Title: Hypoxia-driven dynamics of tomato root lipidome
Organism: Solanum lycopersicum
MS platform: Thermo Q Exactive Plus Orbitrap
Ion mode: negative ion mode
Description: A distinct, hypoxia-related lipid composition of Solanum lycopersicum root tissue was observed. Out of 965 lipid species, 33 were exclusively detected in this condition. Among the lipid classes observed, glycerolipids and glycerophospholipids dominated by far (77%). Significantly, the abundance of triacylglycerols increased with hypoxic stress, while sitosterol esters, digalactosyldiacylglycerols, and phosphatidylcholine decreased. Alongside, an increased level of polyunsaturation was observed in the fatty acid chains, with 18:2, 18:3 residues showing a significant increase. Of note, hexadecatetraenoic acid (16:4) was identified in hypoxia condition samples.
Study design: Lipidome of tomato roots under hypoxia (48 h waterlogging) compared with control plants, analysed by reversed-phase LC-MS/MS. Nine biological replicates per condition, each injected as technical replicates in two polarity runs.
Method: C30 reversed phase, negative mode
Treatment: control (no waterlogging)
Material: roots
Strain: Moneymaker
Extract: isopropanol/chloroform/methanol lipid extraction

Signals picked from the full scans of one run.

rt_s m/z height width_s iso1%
2034 113.0229 2.4e5 10 -
2037 117.9349 4.7e5 6 -
2039 112.9456 2.2e5 5 -
2039 527.8735 1.4e5 418 -
2041 116.9195 4.5e5 13 -
2041 112.9800 1.9e5 10 -
2042 113.0234 2.4e5 6 -
2044 160.8915 7.5e4 50 -
2047 113.0223 2.2e5 12 -
2048 117.9349 4.5e5 5 -
2048 112.9802 2.3e5 16 -
2049 112.9453 2.2e5 15 -
2057 117.9349 4.7e5 12 -
2057 112.9803 2.2e5 17 -
2057 135.8935 8.3e4 256 -
2059 150.8884 1.1e5 52 -
2062 116.9195 4.4e5 18 -
2062 112.9803 2.2e5 20 -
2064 113.0225 2.3e5 9 -
2065 112.9883 2.5e5 99 -
2066 117.9349 4.3e5 6 -
2070 100.9245 1.6e5 65 -
2075 112.9802 2.0e5 21 -
2075 194.0815 1.7e5 774 -
2079 439.8211 6.9e4 283 -
2081 116.9195 4.7e5 8 -
2081 117.9349 4.3e5 5 -
2081 112.9803 1.9e5 15 -
2084 133.9223 1.7e5 53 -
2085 114.9884 1.7e5 516 -
2087 117.9349 4.5e5 8 -
2088 116.9198 3.8e5 5 -
2089 112.9442 1.6e5 5 -
2092 117.9349 4.3e5 3 -
2094 112.9453 2.2e5 15 -
2103 348.8857 8.4e4 389 -
2104 112.9801 2.2e5 23 -
2104 112.9462 2.0e5 8 -
2106 117.9349 4.6e5 15 -
2106 113.0232 2.3e5 5 -
2108 160.8916 6.8e4 43 -
2111 113.0224 2.5e5 9 -
2113 117.9350 4.5e5 16 -
2116 113.0228 2.4e5 8 -
2119 116.9195 4.4e5 34 -
2122 112.9462 1.8e5 4 -
2125 112.9449 2.2e5 9 -
2125 113.0222 1.9e5 6 -
2125 158.9898 9.8e4 561 -
2126 112.9802 2.2e5 22 -
2126 142.9278 1.7e5 89 -
2129 160.8916 7.1e4 62 -
2131 113.0227 2.6e5 16 -
2133 113.0237 2.0e5 7 -
2134 112.9803 2.1e5 18 -
2135 116.9195 4.7e5 9 -
2136 112.9882 2.0e5 20 -
2136 117.9349 4.6e5 13 -
2137 112.9805 2.0e5 10 -
2139 116.9199 4.0e5 5 -
2140 117.9350 4.1e5 7 -
2145 112.9457 2.2e5 6 -
2146 116.9197 3.4e5 5 -
2148 117.9349 4.3e5 7 -
2148 112.9801 2.2e5 14 -
2149 112.9896 8.3e4 14 -
2151 459.8863 1.2e5 394 -
2153 112.9799 1.9e5 9 -
2154 112.9450 2.2e5 6 -
2155 117.9349 4.0e5 6 -
2155 113.0215 6.8e4 7 -
2156 113.0227 2.4e5 7 -
2158 112.9461 1.8e5 5 -
2159 113.0237 1.9e5 5 -
2161 112.9450 2.2e5 14 -
2161 112.9798 2.1e5 8 -
2165 117.9349 4.1e5 11 -
2170 116.9195 4.1e5 11 -
2172 117.9349 4.3e5 11 -
2173 112.9802 2.2e5 24 -
2174 113.0229 2.4e5 9 -
2179 116.9195 4.0e5 8 -
2180 112.9458 2.2e5 18 -
2180 160.8915 7.2e4 12 -
2182 113.0234 2.4e5 7 -
2183 117.9349 4.2e5 10 -
2183 160.9173 2.8e5 144 -
2183 112.9803 2.1e5 21 -
2190 113.0221 2.3e5 9 -
2190 112.9443 1.6e5 4 -
2190 116.9196 4.1e5 4 -
2190 113.0233 2.5e5 9 -
2190 112.9804 2.1e5 18 -
2192 116.9195 4.0e5 8 -
2197 117.9349 4.5e5 13 -
2200 113.0231 2.6e5 7 -
2201 112.9808 1.7e5 16 -
2202 116.9195 4.2e5 8 -
2205 215.0092 7.2e4 626 -
2206 116.9195 4.2e5 3 -
2206 112.9802 2.1e5 21 -
2206 113.0235 2.4e5 5 -
2208 116.9194 4.1e5 7 -
2213 113.0233 2.7e5 8 -
2215 112.9457 2.3e5 12 -
2216 160.8916 8.0e4 73 -
2217 117.9349 4.4e5 28 -
2218 116.9197 3.7e5 3 -
2218 112.9802 2.1e5 15 -
2218 112.9882 2.3e5 113 -
2219 113.0226 2.5e5 8 -
2222 116.9199 3.9e5 6 -
2225 116.9195 4.2e5 9 -
2226 103.0386 1.6e5 17 -
2232 113.0232 2.6e5 15 -
2232 112.9802 2.5e5 32 -
2240 117.9350 4.5e5 24 -
2240 158.9898 9.9e4 45 -
2244 116.9195 4.3e5 29 -
2244 112.9444 1.6e5 6 -
2246 413.8964 9.5e4 336 -
2248 112.9802 2.1e5 13 -
2252 112.9451 2.3e5 26 -
2255 112.9802 2.1e5 13 -
2255 158.9898 9.3e4 8 -
2256 113.0238 2.2e5 9 -
2256 112.9895 9.9e4 54 -
2257 100.9245 1.4e5 26 -
2258 112.9804 2.3e5 10 -
2265 117.9349 4.2e5 14 -
2267 520.9099 2.0e5 140 -
2267 113.0242 1.3e5 6 -
2274 113.0237 1.9e5 6 -
2274 103.0386 1.8e5 71 -
2275 112.9457 2.3e5 5 -
2278 117.9349 4.5e5 9 -
2278 138.0184 1.7e5 64 10
2281 113.0226 2.6e5 7 -
2284 113.0232 2.5e5 4 -
2286 117.9349 4.1e5 4 -
2286 112.9451 2.3e5 21 -
2290 112.9883 2.3e5 69 -
2291 116.9198 3.3e5 7 -
2294 112.9804 2.2e5 24 -
2295 112.9809 2.3e5 14 -
2295 100.9447 1.4e5 588 -
2295 345.9090 6.3e4 251 -
2296 100.9245 1.4e5 26 -
2298 113.0228 2.5e5 6 -
2299 112.9440 9.1e4 7 -
2300 112.9461 1.9e5 16 -
2300 142.9278 1.9e5 105 -
2300 158.9898 9.8e4 44 -
2301 187.9410 6.7e4 8 -
2302 234.9291 3.6e5 8 -
2302 230.9312 2.9e5 14 -
2302 238.9319 2.3e5 14 -
2302 162.8923 2.0e5 29 -
2302 232.9296 2.0e5 11 -
2302 204.9397 1.4e5 40 -
2302 201.9401 1.1e5 36 -
2302 198.9410 8.7e4 123 -
2302 164.8944 8.7e4 21 -
2302 249.9778 7.8e4 183 -
2302 137.0344 7.4e4 574 -
2302 203.9403 6.3e4 11 -
2304 114.9326 4.7e5 7 -
2304 236.9299 4.6e5 17 4
2304 233.9302 3.3e5 14 -
2304 114.9884 1.9e5 44 -
2304 235.9307 1.7e5 9 -
2304 202.9390 1.1e5 25 -
2304 157.0107 9.5e4 8 -
2304 115.9148 6.4e4 8 -
2305 128.9582 4.5e5 6 -
2305 260.9162 4.0e5 6 -
2305 261.9140 3.5e5 10 -
2305 100.9245 3.4e5 8 10
2305 117.9177 3.1e5 8 -
2305 328.9037 2.0e5 6 -
2305 262.9116 1.4e5 6 -
2305 264.9343 1.4e5 5 -
2305 329.9013 1.2e5 6 -
2305 176.9123 1.1e5 24 -
2305 397.8886 9.6e4 6 -
2305 127.0363 8.8e4 8 -
2305 396.8909 8.5e4 6 -
2305 196.9462 7.4e4 5 -
2307 125.9274 1.1e5 6 -
2307 235.0847 1.1e5 20 -
2307 343.9947 7.2e4 8 -
2307 226.9627 7.2e4 59 -
2308 118.9350 1.2e5 26 11
2308 102.9305 1.1e5 29 -
2308 328.8310 8.7e4 8 -
2308 144.8657 7.6e4 16 -
2308 158.8920 7.5e4 18 -
2308 116.8867 6.9e4 29 -
2308 115.9405 6.8e4 19 -
2308 328.8100 6.7e4 10 -
2310 224.8798 4.6e5 15 -
2310 221.8782 4.0e5 12 -
2310 218.8773 3.7e5 16 -
2310 312.8362 2.8e5 10 30
2310 190.8875 2.7e5 18 -
2310 188.8869 2.0e5 11 -
2310 184.8889 1.9e5 13 -
2310 187.8880 1.6e5 22 -
2310 159.8928 1.3e5 20 -
2310 160.8916 1.3e5 20 -
2310 156.8937 1.3e5 23 -
2310 189.8881 1.2e5 17 -
2310 192.8896 9.8e4 21 -
2310 115.8795 8.7e4 21 -
2310 161.8929 7.8e4 22 -
2310 160.9900 7.2e4 19 -
2310 116.9314 7.1e4 15 -
2312 101.9323 4.4e5 60 -
2312 100.9245 4.2e5 20 -
2312 336.8555 4.0e5 12 12
2312 131.9143 3.7e5 13 -
2312 333.8559 2.6e5 10 -
2312 228.9053 2.1e5 15 -
2312 335.8560 2.1e5 11 -
2312 260.8989 1.6e5 16 -
2312 161.9175 1.2e5 14 15
2312 186.8871 1.1e5 16 -
2312 101.9227 1.1e5 24 -
2312 144.9161 1.0e5 17 -
2313 259.9005 5.5e5 14 6
2313 274.8958 4.0e5 10 -
2313 156.9799 3.7e5 20 -
2313 256.9062 2.9e5 14 -
2313 201.8583 2.8e5 14 -
2313 130.9277 2.7e5 24 -
2313 334.8546 2.7e5 12 -
2313 335.9121 2.6e5 15 25
2313 330.8569 2.0e5 12 12
2313 216.8532 1.9e5 13 -
2313 244.8485 1.9e5 17 -
2313 134.9205 1.6e5 15 -
2313 242.9055 1.5e5 12 -
2313 228.8534 1.4e5 14 -
2313 198.8636 1.2e5 15 -
2313 115.9150 1.1e5 12 -
2313 351.9069 1.0e5 12 20
2313 144.9280 9.9e4 23 -
2313 236.0825 9.5e4 22 17
2313 275.8955 9.3e4 8 -
2313 202.8567 6.7e4 13 -
2313 363.9434 6.7e4 13 -
2315 417.8757 2.2e5 15 37
2315 144.9272 8.4e4 18 -
2317 115.9597 1.0e5 21 -
2317 144.9786 8.9e4 21 -
2317 115.9227 8.2e4 19 -
2319 117.9177 4.4e5 19 -
2319 131.9143 3.4e5 6 -
2319 147.9200 1.9e5 46 -
2319 148.9176 1.7e5 52 -
2319 148.9378 9.2e4 51 -
2320 134.9205 1.4e5 15 -
2320 144.9166 1.1e5 20 -
2321 115.9152 1.1e5 24 -
2323 144.9282 7.8e4 16 -
2328 133.9223 4.1e5 4 -
2328 130.9277 2.1e5 19 -
2328 115.8787 7.6e4 6 -
2329 100.9245 3.0e5 3 -
2329 101.9399 1.5e5 22 -
2330 115.8798 6.5e4 4 -
2331 144.9173 8.2e4 4 -
2331 115.9152 7.3e4 10 -
2332 133.9223 4.2e5 8 -
2332 144.9163 8.3e4 19 -
2333 144.9794 6.8e4 7 -
2336 144.9174 7.6e4 9 -
2340 101.9400 1.5e5 6 -
2340 100.9245 3.1e5 3 -
2340 115.9593 7.5e4 5 -
2340 113.0229 7.1e4 6 -
2340 144.9779 6.8e4 13 -
2342 115.9153 7.2e4 9 -
2343 113.9248 5.4e5 6 -
2343 117.9177 3.1e5 5 -
2346 100.9245 3.3e5 4 -
2346 134.9205 1.2e5 20 -
2346 115.8790 8.0e4 6 -
2347 113.9248 5.6e5 2 -
2347 133.9223 4.6e5 17 -
2347 115.9152 8.6e4 9 -
2347 144.8655 7.3e4 7 -
2349 113.9248 5.2e5 2 -
2349 101.9399 1.5e5 8 -
2349 115.9601 7.1e4 2 -
2350 113.9248 5.1e5 7 -
2350 117.9177 3.3e5 3 -
2351 115.9151 8.1e4 10 -
2351 100.9245 3.0e5 4 -
2352 115.9593 7.8e4 5 -
2352 144.9780 7.4e4 11 -
2353 144.9161 8.4e4 19 -
2354 193.9304 8.7e4 14 -
2355 117.9177 3.2e5 3 -
2356 113.9875 1.4e5 18 -
2356 134.9205 1.2e5 17 -
2356 144.9174 7.6e4 14 -
2356 100.9245 3.1e5 8 -
2357 117.9349 4.9e5 19 -
2358 117.9237 9.5e4 7 -
2358 144.8652 7.4e4 15 -
2358 115.9152 7.1e4 9 -
2358 148.9378 7.9e4 5 -
2359 131.9143 3.1e5 28 -
2359 117.9177 3.1e5 5 -
2360 113.0229 6.9e4 4 -
2361 113.9248 4.9e5 6 -
2363 144.9163 7.9e4 8 -
2365 117.9237 9.6e4 6 -
2365 115.9150 7.3e4 4 -
2365 114.9327 3.2e5 8 -
2365 144.9790 6.8e4 4 -
2366 117.9177 3.3e5 7 -
2367 133.9223 4.5e5 14 -
2367 100.9245 3.5e5 5 -
2367 115.9599 7.3e4 5 -
2368 144.9282 9.1e4 51 -
2368 148.9378 8.5e4 17 -
2368 115.9153 8.0e4 9 -
2368 115.8790 7.7e4 4 -
2368 144.8659 7.5e4 4 -
2369 102.9305 8.1e4 20 -
2369 115.9158 7.3e4 5 -
2370 115.9589 6.4e4 3 -
2371 131.9143 3.1e5 6 -
2372 144.9167 7.9e4 11 -
2374 144.9166 7.8e4 11 -
2374 144.8668 7.5e4 4 -
2374 115.9601 7.5e4 3 -
2374 144.9792 7.2e4 2 -
2375 193.9304 8.4e4 11 -
2375 114.9327 3.0e5 18 -
2375 115.9150 8.0e4 4 -
2376 144.9776 7.7e4 5 -
2376 131.9144 3.4e5 7 -
2377 117.9349 4.8e5 12 -
2377 144.9269 7.3e4 7 -
2378 117.9177 3.2e5 7 -
2378 115.9155 7.6e4 7 -
2379 115.9157 6.3e4 3 -
2380 144.9164 7.9e4 8 -
2380 115.9593 7.0e4 4 15
2380 144.9782 6.8e4 4 -
2382 113.9248 5.2e5 2 -
2382 134.9205 1.1e5 36 -
2383 148.9378 8.3e4 21 -
2383 193.9302 7.8e4 3 -
2384 100.9245 3.5e5 16 -
2384 131.9143 3.4e5 4 -
2385 144.9164 8.2e4 18 -
2386 101.9400 2.4e5 36 -
2386 144.9173 8.1e4 8 -
2386 115.9154 7.3e4 10 -
2386 113.9248 5.6e5 5 -
2386 115.9153 8.2e4 11 -
2387 117.9177 3.2e5 9 -
2388 100.9245 3.3e5 2 -
2388 115.9597 7.2e4 8 -
2390 144.9787 7.3e4 8 -
2390 113.0230 6.9e4 4 -
2391 118.9242 4.6e5 2 -
2391 193.9305 7.6e4 8 -
2392 131.9143 3.3e5 7 -
2392 100.9245 3.1e5 5 -
2394 113.9248 5.3e5 9 -
2395 133.9223 4.2e5 26 -
2395 114.9327 3.3e5 14 -
2395 101.9400 2.3e5 12 -
2395 144.9282 8.7e4 23 -
2395 115.9157 6.6e4 2 -
2395 100.9245 3.8e5 3 -
2395 117.9177 3.3e5 4 -
2395 117.9237 9.8e4 32 11
2396 144.9165 7.8e4 9 -
2397 115.9152 7.7e4 8 -
2397 144.8664 7.4e4 3 -
2397 115.8795 7.2e4 3 -
2397 144.9793 8.1e4 11 -
2399 131.9143 3.4e5 6 -
2400 115.9153 7.0e4 6 -
2400 130.9277 1.9e5 11 -
2401 144.9775 6.6e4 3 -
2402 113.9249 5.4e5 3 -
2402 117.9349 5.2e5 31 -
2402 100.9245 3.8e5 6 -
2402 131.9143 3.6e5 8 -
2402 144.9282 9.0e4 9 -
2402 115.9592 7.5e4 4 -
2402 115.8782 6.8e4 3 17
2402 144.8646 6.6e4 4 -
